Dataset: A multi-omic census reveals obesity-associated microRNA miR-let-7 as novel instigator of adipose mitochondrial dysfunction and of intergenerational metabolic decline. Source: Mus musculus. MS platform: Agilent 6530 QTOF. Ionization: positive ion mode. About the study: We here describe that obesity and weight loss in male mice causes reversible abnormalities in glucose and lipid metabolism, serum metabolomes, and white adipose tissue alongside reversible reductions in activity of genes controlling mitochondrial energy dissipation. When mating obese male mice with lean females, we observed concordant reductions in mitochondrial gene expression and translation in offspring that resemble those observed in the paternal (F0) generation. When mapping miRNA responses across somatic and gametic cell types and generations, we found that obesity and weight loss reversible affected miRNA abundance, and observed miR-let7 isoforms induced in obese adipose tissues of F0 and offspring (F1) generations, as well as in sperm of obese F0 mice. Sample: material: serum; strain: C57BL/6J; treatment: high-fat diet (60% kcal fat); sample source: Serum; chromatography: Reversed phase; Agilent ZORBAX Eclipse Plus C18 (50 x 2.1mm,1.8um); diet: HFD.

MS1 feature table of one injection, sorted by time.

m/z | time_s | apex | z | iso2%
328.983 | 84 | 8.1e2 | - | -
252.973 | 85 | 4.1e3 | - | -
157.014 | 85 | 4.0e3 | - | -
351.053 | 85 | 3.0e3 | - | -
334.973 | 85 | 1.8e3 | - | -
348.070 | 85 | 1.8e3 | - | -
879.022 | 85 | 1.5e3 | - | -
645.017 | 85 | 1.3e3 | - | -
658.999 | 85 | 1.1e3 | - | -
894.991 | 85 | 1.0e3 | - | -
450.123 | 85 | 9.2e2 | - | -
888.972 | 85 | 8.4e2 | - | -
302.040 | 85 | 8.2e2 | - | -
112.050 | 85 | 7.9e2 | - | -
654.971 | 85 | 7.7e2 | - | -
68.998 | 85 | 7.6e2 | - | -
910.967 | 85 | 7.5e2 | - | -
219.096 | 85 | 7.0e2 | - | -
111.008 | 85 | 2.5e3 | - | -
330.056 | 85 | 2.3e3 | - | -
491.086 | 85 | 2.3e3 | - | -
637.018 | 85 | 2.0e3 | - | -
466.979 | 85 | 1.8e3 | - | -
256.078 | 85 | 9.6e2 | - | -
436.984 | 85 | 9.4e2 | - | -
395.071 | 85 | 8.6e2 | - | -
281.145 | 85 | 8.5e2 | - | -
393.984 | 85 | 8.3e2 | - | -
520.982 | 85 | 7.4e2 | - | -
216.179 | 85 | 7.4e2 | - | -
460.962 | 85 | 3.2e3 | - | -
212.011 | 85 | 2.7e3 | - | -
431.012 | 85 | 2.1e3 | - | -
158.153 | 85 | 2.0e3 | - | -
444.996 | 85 | 1.8e3 | - | -
176.105 | 85 | 1.8e3 | - | -
674.968 | 85 | 1.4e3 | 1 | -
623.031 | 85 | 1.3e3 | - | -
452.014 | 85 | 1.1e3 | - | -
528.090 | 85 | 1.0e3 | - | -
